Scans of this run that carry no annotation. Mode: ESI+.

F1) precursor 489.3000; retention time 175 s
320.114 6
321.114 7
375.172 10
376.176 57
377.179 100
432.239 8
433.242 33

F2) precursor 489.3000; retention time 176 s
376.299 7
377.219 11
432.309 31
433.271 100

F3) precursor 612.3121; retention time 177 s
126.022 4
319.110 7
375.173 100
431.235 55
487.298 11

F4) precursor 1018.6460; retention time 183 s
333.078 16
395.285 18
500.365 16
512.413 24
532.245 16
706.033 18
819.587 20
888.601 23
893.608 19
962.797 23
973.406 21
974.718 25
1000.602 88
1001.469 100

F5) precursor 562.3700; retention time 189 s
432.104 10
481.275 12
487.281 100
488.213 14
489.351 13
499.343 25
506.173 9
516.572 6
517.337 25
518.335 6
527.431 19
544.360 49
545.455 18
553.860 13

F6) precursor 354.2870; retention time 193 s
103.051 100
175.033 72
336.359 9
337.229 35

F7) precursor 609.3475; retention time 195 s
123.022 3
220.978 3
281.102 4
353.216 4
355.029 45
431.337 9
487.259 100
487.954 5
574.529 3
577.172 4
591.494 23
592.390 85
593.417 6

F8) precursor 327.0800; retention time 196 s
89.077 3
133.003 12
174.967 11
177.097 8
221.084 6
239.154 3
250.961 100
309.168 11

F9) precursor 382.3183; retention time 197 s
101.060 4
103.076 100
109.101 4
185.098 29
325.184 3
326.182 3
338.191 5

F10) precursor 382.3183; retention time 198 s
103.042 100
175.054 53
322.257 3
337.121 33
338.253 12
346.354 4
364.251 31
365.269 19

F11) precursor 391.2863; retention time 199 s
113.098 32
148.960 98
166.968 26
260.134 4
261.085 25
279.123 100
279.907 3
335.155 16
346.302 3
355.202 5
359.216 5
373.270 27
374.304 9

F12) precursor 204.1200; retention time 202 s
85.047 26
144.987 100

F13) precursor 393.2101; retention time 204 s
228.939 53
243.044 11
245.003 16
257.076 25
281.211 16
294.892 20
297.068 8
309.924 8
310.963 100
311.970 13
333.164 20
335.224 11
349.007 7
375.299 10

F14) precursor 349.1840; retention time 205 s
185.895 32
201.898 14
233.038 19
247.125 24
251.015 20
262.985 9
266.931 100
267.980 76
282.966 27
289.017 16
304.893 24
316.972 13
331.218 20
332.209 12

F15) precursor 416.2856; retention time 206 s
160.832 6
269.053 16
296.092 14
316.973 30
317.998 34
318.981 67
333.112 6
333.994 37
334.911 100
356.060 8
371.212 13
384.201 6
398.266 8
399.052 11

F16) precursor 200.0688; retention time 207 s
98.961 4
98.976 3
114.988 3
116.972 7
117.975 3
131.995 3
134.959 3
140.995 51
157.975 21
158.969 4
158.979 33
175.985 8
176.989 10
200.069 100

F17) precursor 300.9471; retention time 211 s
136.874 32
202.985 10
218.895 100
241.033 9
256.887 5
259.956 15
283.157 7
284.078 4

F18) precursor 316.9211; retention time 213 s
137.035 50
138.858 62
218.954 100
219.941 9
234.972 66
240.061 8
257.045 53
272.079 16
273.101 15
275.890 39
282.199 11
298.035 9
299.181 62
300.050 30

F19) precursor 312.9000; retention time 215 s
129.079 4
136.892 100
183.099 6
205.022 10
239.176 5
253.135 11
267.265 4
268.190 4
271.986 11
281.329 6
295.203 15
296.042 46

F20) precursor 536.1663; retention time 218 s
147.066 4
149.045 53
167.056 12
221.085 12
223.064 11
225.043 4
239.095 6
281.052 75
299.062 100
326.967 6
341.019 11
344.977 23
359.029 15
415.037 45

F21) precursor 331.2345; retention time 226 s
185.110 100
187.137 9
199.144 22
256.175 11

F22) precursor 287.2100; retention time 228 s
125.007 4
145.150 3
155.030 15
172.061 3
177.005 68
185.060 5
222.871 4
226.990 6
255.121 100
256.019 7
257.184 3
269.120 38
270.202 25

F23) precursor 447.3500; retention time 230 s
85.117 17
141.116 66
149.061 7
167.026 5
197.209 7
289.085 100
307.212 32
311.287 8
327.315 7
402.267 5
429.303 14
430.316 27
431.113 96
438.452 5

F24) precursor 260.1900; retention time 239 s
183.154 3
185.091 3
186.229 4
197.208 3
200.060 4
201.062 100
202.047 4
215.169 4
242.249 14
243.248 14

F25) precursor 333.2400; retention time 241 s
185.075 59
186.091 90
187.107 100
188.008 9
199.214 10
200.117 20
201.042 24
254.995 10
258.226 14
273.223 8
286.982 9
288.129 13
315.238 52
316.160 20

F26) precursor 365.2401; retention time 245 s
156.138 6
174.149 100
224.103 5
232.191 4
256.129 48
288.156 8

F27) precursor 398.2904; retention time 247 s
220.157 5
281.274 7
293.195 9
299.223 14
317.194 20
321.182 8
325.251 16
335.267 82
353.166 100
354.158 15
356.820 8
363.215 14
380.252 35
381.192 31

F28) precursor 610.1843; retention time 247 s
149.045 52
221.084 56
222.084 28
239.096 22
281.051 26
282.051 19
285.010 100
286.010 65
299.061 37
300.062 27
355.070 54
356.071 74
401.986 29
419.995 12

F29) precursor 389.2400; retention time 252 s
185.088 6
199.116 16
243.061 11
288.115 100
289.012 4
314.170 6
357.181 9

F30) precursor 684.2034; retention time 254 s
149.045 31
167.056 7
221.084 34
225.043 28
239.095 16
281.050 12
285.010 22
299.061 15
341.018 69
355.070 47
359.029 100
400.984 11
418.998 4
429.089 38

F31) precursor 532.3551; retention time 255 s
319.107 4
375.172 100
431.235 83
487.298 24

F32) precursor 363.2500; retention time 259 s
99.074 44
148.971 18
247.024 100
265.220 18
300.212 7
318.120 15
327.254 9
331.103 4
345.193 39
346.186 7

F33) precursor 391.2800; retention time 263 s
113.045 30
148.957 84
166.976 16
261.038 25
279.084 100
289.285 7
290.230 11
373.233 6

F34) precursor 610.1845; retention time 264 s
149.045 18
167.055 4
221.084 26
239.095 11
267.000 5
281.052 13
285.010 31
299.062 21
344.977 5
355.070 100
400.985 11
415.037 9
418.996 6

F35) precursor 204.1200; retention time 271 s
130.086 1
142.159 1
143.163 3
144.102 1
145.050 14
187.144 4
204.123 100

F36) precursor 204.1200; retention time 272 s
85.071 29
135.015 4
145.007 100
151.002 4
161.003 5
162.062 3
163.103 4
169.085 5
172.216 8
176.200 7
186.085 32
187.194 28
198.064 7

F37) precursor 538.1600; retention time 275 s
149.045 100
151.042 22
167.056 22
221.084 15
281.052 58
282.053 25
283.049 68
299.062 81
300.063 41
301.059 94
345.978 17
346.975 48
361.027 20
417.034 25

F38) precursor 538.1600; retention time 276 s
280.972 8
282.057 5
282.994 12
505.065 38
520.425 10
521.124 100

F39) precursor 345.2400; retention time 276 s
116.071 24
117.074 13
118.075 8
130.087 3
131.089 2
198.133 2
199.145 14
200.148 19
201.161 44
202.164 58
203.166 64
345.241 100

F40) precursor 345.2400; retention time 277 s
116.062 3
199.089 11
200.153 8
201.113 67
202.103 82
203.137 100
282.242 4
300.123 12
303.135 9
309.258 5
313.197 5
327.237 18
328.214 6

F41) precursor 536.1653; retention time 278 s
147.066 3
149.045 54
167.056 12
221.084 12
223.064 11
225.043 4
239.095 6
281.052 73
299.062 100
326.966 6
341.018 9
344.977 22
359.029 15
415.037 44

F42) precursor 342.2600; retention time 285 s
137.028 3
197.154 4
201.107 100
279.201 9
297.183 20
324.189 8
325.276 11
336.235 3

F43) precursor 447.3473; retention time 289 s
99.134 16
141.079 82
149.012 8
289.051 100
307.169 30
357.297 5
391.218 5
402.241 10
411.194 7
415.321 5
429.307 20
430.195 10
431.160 55
432.251 4

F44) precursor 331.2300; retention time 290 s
177.046 3
185.098 100
187.104 13
199.126 26
252.922 23
254.989 12
256.250 14
271.230 4
286.261 4
313.183 11
314.176 5

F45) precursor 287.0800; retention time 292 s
97.066 6
123.066 4
176.975 100
185.212 5
186.156 6
187.149 5
205.054 5
227.046 4
229.032 4
241.107 3
242.105 5
245.195 5
269.158 17
270.173 23

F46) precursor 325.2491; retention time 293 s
109.097 6
197.133 6
228.994 8
247.006 15
255.187 5
267.151 10
272.159 29
273.137 16
280.262 8
290.170 100
291.188 10
293.139 14
307.150 66
308.200 63

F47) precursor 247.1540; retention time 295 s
109.102 4
126.959 3
132.135 4
157.027 15
159.007 4
171.017 5
185.021 4
187.037 8
201.017 27
203.032 100
204.039 4
215.118 12
225.756 3
229.158 4

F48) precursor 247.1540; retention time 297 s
113.026 46
149.161 15
169.136 18
172.993 9
177.229 12
187.039 17
202.081 8
203.008 100
204.061 43
205.132 34
211.147 8
215.137 44
229.144 100
230.125 17

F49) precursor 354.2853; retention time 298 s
103.017 100
175.010 76
309.188 12
336.186 13
337.188 40

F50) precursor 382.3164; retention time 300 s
103.013 100
135.008 7
174.994 49
220.239 7
283.154 10
301.212 17
305.192 5
319.211 31
337.182 100
338.260 12
347.315 8
350.254 21
364.231 55
365.288 22

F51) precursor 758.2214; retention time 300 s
149.045 66
184.074 31
221.085 42
225.043 36
239.094 15
281.052 84
285.010 22
299.062 100
341.018 54
344.977 23
355.069 44
359.029 78
415.038 58
429.086 11

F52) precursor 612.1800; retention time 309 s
149.045 25
221.084 35
223.081 13
239.095 14
281.051 16
285.010 34
286.010 13
287.007 29
299.062 16
301.059 16
355.070 63
356.071 39
357.068 100
402.983 16

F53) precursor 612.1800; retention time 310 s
221.073 6
281.158 5
283.013 4
355.029 53
355.988 38
357.004 100
373.085 7
549.404 4
579.096 13
594.555 4
595.205 6

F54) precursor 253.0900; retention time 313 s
149.158 7
151.099 8
161.081 8
175.060 7
176.950 8
179.098 7
181.167 6
192.900 7
195.039 34
197.130 17
207.090 13
211.053 19
217.197 13
235.115 100

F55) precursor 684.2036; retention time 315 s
149.045 28
221.084 35
223.066 5
225.043 33
239.095 16
281.051 11
285.010 19
299.062 16
341.018 57
355.070 55
359.029 100
400.986 13
418.991 8
429.089 32

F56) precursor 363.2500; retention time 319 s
99.059 39
149.035 22
246.282 4
247.113 100
265.216 20
300.110 3
303.108 8
304.176 3
305.278 3
318.205 5
331.235 7
345.231 27
346.221 18

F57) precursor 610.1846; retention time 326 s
149.045 16
167.055 3
221.085 28
239.095 16
266.999 6
281.051 15
285.010 36
299.062 20
344.977 6
355.070 100
400.985 13
415.037 7
418.996 6
425.327 3

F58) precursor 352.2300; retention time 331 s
97.073 10
99.098 4
101.093 3
113.124 4
123.024 4
255.182 4
278.151 5
289.130 23
307.170 100
334.218 27
335.216 8

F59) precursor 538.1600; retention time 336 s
149.045 86
151.042 22
167.055 17
221.085 15
281.051 63
282.051 32
283.049 74
299.062 87
300.062 36
301.059 100
346.975 33
361.027 18
416.039 16
417.035 75

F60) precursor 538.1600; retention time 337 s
280.999 6
282.050 4
283.009 11
505.096 30
521.035 100
521.695 4

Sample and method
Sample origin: Mus musculus
Acquired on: LTQ Orbitrap Velos
This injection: method: lipidomics LC-MS/MS positive mode, LTQ Orbitrap Velos; time: 2 days; material: lung
Study: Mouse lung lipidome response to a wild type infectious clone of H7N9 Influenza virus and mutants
